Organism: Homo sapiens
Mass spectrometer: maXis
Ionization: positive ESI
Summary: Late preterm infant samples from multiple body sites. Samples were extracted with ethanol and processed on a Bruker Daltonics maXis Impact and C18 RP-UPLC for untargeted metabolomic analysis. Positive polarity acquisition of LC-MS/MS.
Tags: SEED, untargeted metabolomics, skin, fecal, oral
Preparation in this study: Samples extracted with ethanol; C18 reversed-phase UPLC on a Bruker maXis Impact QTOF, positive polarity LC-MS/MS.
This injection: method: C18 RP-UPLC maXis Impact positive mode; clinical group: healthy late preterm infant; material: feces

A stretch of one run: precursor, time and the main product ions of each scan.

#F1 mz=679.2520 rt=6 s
(366.138,20)
(365.135,100)
(338.108,9)
(337.105,55)

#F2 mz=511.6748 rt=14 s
(383.103,10)
(366.140,10)
(366.108,7)
(365.105,31)
(306.075,8)
(305.073,31)
(265.061,8)
(264.062,12)
(263.061,47)
(247.051,6)
(246.054,8)
(245.051,32)
(204.087,37)
(203.040,8)
(187.045,10)
(186.076,22)
(168.066,38)
(161.030,7)
(144.065,9)
(139.058,7)
(138.055,100)
(126.055,13)

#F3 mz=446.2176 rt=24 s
(149.060,14)
(133.104,8)
(132.102,100)
(86.096,59)

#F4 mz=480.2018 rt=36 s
(167.091,10)
(166.086,77)
(149.060,12)
(121.084,12)
(120.081,100)

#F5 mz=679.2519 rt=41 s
(366.140,23)
(365.137,100)
(338.110,11)
(337.105,52)

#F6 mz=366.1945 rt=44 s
(347.182,7)
(329.172,34)
(311.161,20)
(293.147,8)
(283.166,8)
(282.154,27)
(281.151,100)
(263.138,9)
(236.148,7)
(235.145,34)
(212.129,10)
(210.114,13)
(203.141,8)
(189.097,7)
(188.091,73)
(170.081,48)
(154.087,36)
(152.071,25)
(132.102,24)
(126.055,18)
(122.060,60)
(86.096,10)

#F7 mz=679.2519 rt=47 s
(366.139,19)
(365.137,100)
(338.110,14)
(337.104,53)

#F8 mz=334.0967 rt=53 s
(150.064,9)
(149.060,100)
(105.033,25)

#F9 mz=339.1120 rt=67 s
(337.107,100)
(253.095,4)
(163.076,14)
(156.079,13)
(149.011,5)
(120.081,24)
(110.070,6)
(105.033,26)

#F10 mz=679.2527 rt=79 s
(366.141,24)
(365.136,100)
(338.109,12)
(337.107,60)

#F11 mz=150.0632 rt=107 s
(150.065,4)
(106.038,9)
(105.035,100)
(95.049,25)
(77.039,22)

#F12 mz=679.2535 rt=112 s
(366.141,18)
(365.137,100)
(338.110,11)
(337.104,52)

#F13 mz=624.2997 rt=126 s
(622.032,100)
(540.009,10)

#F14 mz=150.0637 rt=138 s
(106.037,4)
(105.035,100)
(95.050,38)
(77.038,21)

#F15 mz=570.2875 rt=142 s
(480.253,8)
(447.739,8)
(447.235,18)
(436.173,10)
(389.235,9)
(371.219,17)
(353.210,14)
(337.141,6)
(324.201,22)
(323.198,100)
(279.137,5)
(277.194,6)
(245.187,10)
(230.140,10)
(217.120,21)
(216.124,5)
(197.137,5)
(196.136,17)
(186.113,5)
(164.109,15)
(129.103,18)
(86.097,7)

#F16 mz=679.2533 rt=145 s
(366.143,18)
(365.138,100)
(338.109,9)
(337.107,46)

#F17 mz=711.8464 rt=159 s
(703.338,10)
(621.807,14)
(613.308,11)
(612.821,10)
(604.801,11)
(604.307,37)
(603.801,50)
(594.798,16)
(589.799,23)
(589.299,59)
(588.796,100)
(549.266,9)
(500.237,15)
(436.175,15)
(307.130,12)
(303.139,15)
(302.135,66)
(279.135,11)
(227.103,18)
(199.110,16)
(182.119,12)
(129.104,15)

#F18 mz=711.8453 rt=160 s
(622.309,10)
(612.808,17)
(604.304,24)
(603.805,36)
(594.794,11)
(589.800,19)
(589.299,52)
(588.796,100)
(549.257,12)
(500.245,13)
(466.185,10)
(436.172,17)
(417.084,13)
(366.139,12)
(323.201,12)
(303.133,10)
(302.136,89)
(279.127,12)
(229.125,10)
(227.103,15)
(182.117,18)
(129.101,13)

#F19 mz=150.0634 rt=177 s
(106.038,5)
(105.035,100)
(95.050,41)
(77.039,19)

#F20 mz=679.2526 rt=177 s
(366.143,27)
(365.138,100)
(338.110,14)
(337.108,51)

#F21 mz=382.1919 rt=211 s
(382.191,100)
(380.184,17)
(379.686,36)
(379.185,27)
(349.184,14)
(347.168,12)
(331.174,16)
(305.161,14)
(303.144,20)
(282.121,8)
(264.087,10)
(263.084,14)
(261.128,9)
(251.081,16)
(245.073,8)
(181.044,8)
(161.067,9)
(149.062,10)
(133.088,15)
(111.042,10)
(99.044,19)
(69.035,9)

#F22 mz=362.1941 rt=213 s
(362.198,23)
(359.688,21)
(359.188,7)
(338.176,8)
(337.678,8)
(277.097,10)
(263.080,13)
(252.088,7)
(251.083,8)
(233.075,7)
(207.059,10)
(196.086,7)
(164.078,12)
(163.077,100)
(163.028,11)
(133.087,19)
(106.037,7)
(105.033,87)
(89.061,9)

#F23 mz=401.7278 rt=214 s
(393.210,52)
(391.195,91)
(379.182,100)
(375.201,62)
(349.185,88)
(347.165,85)
(331.176,60)
(305.160,76)
(277.095,99)
(260.113,51)
(251.083,77)
(233.072,58)
(227.108,57)
(207.055,65)
(197.013,47)
(161.065,69)
(149.061,98)
(133.086,94)
(99.045,89)
(89.060,67)
(87.045,44)
(83.049,50)

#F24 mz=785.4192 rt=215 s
(785.421,100)
(765.442,1)
(155.070,1)
(133.087,2)

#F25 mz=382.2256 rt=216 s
(359.684,16)
(359.185,42)
(321.122,20)
(277.098,66)
(262.126,20)
(251.082,83)
(240.113,23)
(233.072,66)
(227.104,17)
(225.069,18)
(218.104,30)
(207.055,50)
(196.085,33)
(181.038,18)
(177.113,33)
(174.074,15)
(166.094,24)
(163.029,27)
(161.067,46)
(144.078,29)
(133.087,56)
(89.059,100)

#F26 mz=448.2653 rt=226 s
(445.223,13)
(425.734,13)
(425.229,39)
(284.141,17)
(277.098,29)
(267.060,13)
(262.129,21)
(251.085,32)
(240.115,32)
(233.073,17)
(221.141,13)
(218.101,24)
(215.023,16)
(196.087,14)
(177.112,32)
(149.063,29)
(144.078,27)
(133.085,86)
(130.066,13)
(89.060,100)

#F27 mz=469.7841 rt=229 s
(447.242,13)
(391.091,13)
(369.213,11)
(287.148,15)
(277.098,25)
(251.083,23)
(240.112,15)
(229.099,18)
(215.023,26)
(197.013,13)
(196.087,13)
(177.114,58)
(166.090,13)
(156.081,28)
(149.060,14)
(144.077,20)
(133.087,100)
(105.036,13)
(89.060,81)
(87.042,13)

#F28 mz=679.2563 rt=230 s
(366.142,17)
(365.138,100)
(338.111,12)
(337.108,47)

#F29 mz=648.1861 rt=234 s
(338.111,17)
(337.108,100)
(334.069,7)
(333.065,46)

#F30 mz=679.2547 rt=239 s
(366.144,24)
(365.139,100)
(338.110,9)
(337.108,53)

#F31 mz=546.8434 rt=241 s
(338.112,24)
(337.107,100)
(233.082,11)

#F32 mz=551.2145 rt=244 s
(489.170,5)
(488.178,13)
(487.170,100)
(470.163,13)
(469.160,49)
(407.212,5)
(405.173,7)
(389.205,17)
(387.167,9)
(371.193,5)
(338.112,12)
(337.107,13)
(213.972,21)
(211.931,4)
(195.958,7)
(190.955,9)
(172.944,14)
(154.933,13)
(148.004,5)
(136.921,11)
(131.975,6)
(113.965,8)

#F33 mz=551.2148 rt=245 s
(489.171,9)
(488.174,24)
(487.171,100)
(471.156,6)
(470.170,10)
(469.161,53)
(451.156,6)
(407.213,11)
(405.176,6)
(389.204,23)
(387.167,9)
(369.149,7)
(339.112,5)
(338.113,16)
(337.105,22)
(213.971,11)
(211.931,7)
(195.960,9)
(190.953,13)
(172.944,8)
(154.934,10)
(131.977,7)

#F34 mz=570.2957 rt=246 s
(570.299,6)
(568.349,7)
(567.342,32)
(488.176,12)
(487.171,100)
(470.156,9)
(469.163,71)
(407.219,9)
(389.203,20)
(384.196,22)
(342.190,8)
(337.107,12)
(281.119,6)
(213.971,19)
(195.963,10)
(190.954,14)
(172.945,14)
(158.098,7)
(157.087,8)
(156.083,38)
(154.935,11)
(136.923,6)

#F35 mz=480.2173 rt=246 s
(480.219,43)
(454.229,8)
(453.224,30)
(452.221,100)
(420.189,6)
(410.285,5)
(409.051,6)
(407.062,23)
(393.208,8)
(392.198,29)
(389.045,6)
(364.166,6)
(317.230,7)
(303.199,7)
(225.169,5)
(215.025,9)
(161.133,5)
(149.056,9)

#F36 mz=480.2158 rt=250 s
(480.217,47)
(454.221,7)
(453.222,29)
(452.222,100)
(420.196,6)
(408.063,4)
(407.062,19)
(393.204,9)
(392.201,32)
(379.189,5)
(364.172,5)
(357.173,5)
(299.141,4)
(285.127,5)
(267.116,4)
(166.089,8)
(149.063,7)

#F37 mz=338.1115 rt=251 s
(338.109,100)
(237.011,14)
(215.030,14)
(169.024,17)
(149.015,21)
(131.002,13)

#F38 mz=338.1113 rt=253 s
(338.112,100)
(336.187,13)
(285.064,16)
(215.023,15)
(131.003,13)

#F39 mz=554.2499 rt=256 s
(554.252,100)
(551.214,4)
(537.243,5)
(536.239,22)
(399.077,4)
(337.109,14)
(237.120,5)

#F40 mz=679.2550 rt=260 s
(367.147,4)
(366.142,25)
(365.140,100)
(338.111,12)
(337.108,45)

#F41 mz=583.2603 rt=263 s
(583.260,100)
(581.375,8)
(581.242,10)
(580.352,4)
(580.235,4)
(398.209,4)
(338.120,4)
(299.143,12)
(287.143,4)
(286.128,4)
(285.127,7)
(267.159,5)
(267.116,5)
(267.056,5)
(254.144,5)
(253.132,11)
(241.137,10)
(226.112,5)
(156.081,5)
(149.066,4)

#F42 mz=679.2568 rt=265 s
(367.144,5)
(366.142,19)
(365.139,100)
(338.110,7)
(337.108,51)

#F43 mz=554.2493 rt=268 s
(554.252,100)
(551.325,6)
(536.236,13)
(505.180,8)
(469.160,9)
(391.090,6)
(337.108,11)
(299.142,6)
(279.216,6)
(255.211,5)

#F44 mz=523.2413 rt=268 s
(523.240,37)
(444.287,7)
(443.285,26)
(427.279,8)
(426.278,32)
(425.272,100)
(425.206,7)
(337.106,10)
(173.136,5)
(169.048,8)
(127.038,9)

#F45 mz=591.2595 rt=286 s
(584.264,22)
(583.257,60)
(582.757,28)
(582.253,100)
(581.247,36)
(567.227,14)
(564.243,11)
(510.225,12)
(509.224,22)
(505.224,13)
(504.225,12)
(441.202,11)
(440.698,13)
(299.140,16)
(298.134,13)
(297.127,20)
(287.143,16)
(286.133,21)
(285.126,21)
(284.119,11)
(283.110,10)
(227.118,11)

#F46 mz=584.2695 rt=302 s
(584.269,100)
(582.248,21)
(581.370,6)
(581.246,12)
(569.244,9)
(523.232,6)
(511.243,28)
(508.224,7)
(495.206,5)
(464.213,7)
(462.203,8)
(300.146,15)
(299.143,30)
(298.133,15)
(297.124,18)
(287.142,7)
(286.134,10)
(285.129,20)
(283.111,7)
(268.963,10)
(267.158,8)
(227.123,9)

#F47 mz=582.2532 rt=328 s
(582.255,100)
(579.352,24)
(574.253,22)
(568.238,36)
(567.241,26)
(544.247,22)
(543.240,29)
(538.226,35)
(508.225,26)
(495.210,20)
(431.188,20)
(400.178,17)
(343.134,35)
(337.111,21)
(299.141,17)
(298.135,24)
(297.129,50)
(286.134,21)
(285.126,32)
(284.120,26)
(269.138,18)
(251.118,26)

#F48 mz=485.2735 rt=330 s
(471.314,5)
(427.205,6)
(426.198,16)
(413.310,12)
(324.171,5)
(163.117,8)
(162.114,100)

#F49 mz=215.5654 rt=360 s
(198.021,4)
(197.015,100)
(179.004,51)
(160.993,20)
(117.002,10)
(105.036,90)
(95.051,23)
(77.040,16)

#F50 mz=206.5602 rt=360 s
(198.016,6)
(197.016,91)
(180.006,5)
(179.005,44)
(168.995,5)
(160.992,21)
(150.985,13)
(147.987,4)
(106.040,4)
(105.036,100)
(95.050,24)
(77.040,19)

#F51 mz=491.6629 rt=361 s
(476.117,7)
(475.114,28)
(389.096,9)
(371.086,12)
(335.104,13)
(334.101,100)
(285.068,9)
(267.058,6)
(215.026,11)
(197.015,7)
(150.065,6)
(149.062,64)
(105.035,43)

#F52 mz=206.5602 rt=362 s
(198.020,6)
(197.015,71)
(179.003,33)
(160.993,17)
(150.986,12)
(117.003,5)
(105.035,100)
(95.050,19)
(77.040,15)

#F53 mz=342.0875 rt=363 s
(283.031,18)
(239.000,8)
(230.997,4)
(212.986,10)
(195.014,5)
(168.997,7)
(164.082,4)
(163.078,34)
(150.986,10)
(150.065,4)
(149.063,47)
(106.038,7)
(105.035,100)

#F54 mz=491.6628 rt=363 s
(476.116,7)
(475.113,26)
(389.096,9)
(371.086,12)
(335.105,12)
(334.101,100)
(285.069,9)
(267.057,7)
(215.026,11)
(197.015,7)
(150.065,6)
(149.062,63)
(105.035,42)

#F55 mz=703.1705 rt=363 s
(410.063,4)
(409.060,28)
(408.066,19)
(407.063,100)
(391.049,5)
(389.052,14)
(285.068,5)

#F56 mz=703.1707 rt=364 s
(409.060,27)
(408.066,19)
(407.062,100)
(391.049,5)
(389.051,15)
(285.068,6)
(149.062,6)

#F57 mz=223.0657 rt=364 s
(216.028,5)
(215.026,100)
(197.014,61)
(179.002,25)
(160.992,25)
(150.983,6)
(149.016,5)
(106.037,6)
(105.035,75)
(95.050,19)

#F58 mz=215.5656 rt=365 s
(198.020,7)
(197.015,88)
(179.005,57)
(160.995,21)
(106.037,8)
(105.035,100)
(95.051,12)
(77.040,18)

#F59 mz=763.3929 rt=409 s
(437.095,4)
(423.245,4)
(422.241,20)
(421.239,100)
(420.191,6)
(419.189,23)
(365.141,13)
(321.148,11)

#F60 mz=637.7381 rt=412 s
(617.348,21)
(539.302,23)
(451.228,48)
(427.365,34)
(407.207,48)
(363.181,27)
(356.227,25)
(355.224,59)
(338.215,27)
(337.207,100)
(337.112,58)
(291.237,28)
(247.208,40)
(188.105,30)
(177.114,42)
(166.095,31)
(165.093,58)
(144.078,64)
(133.088,93)
(124.082,26)
(121.067,41)
(89.061,76)
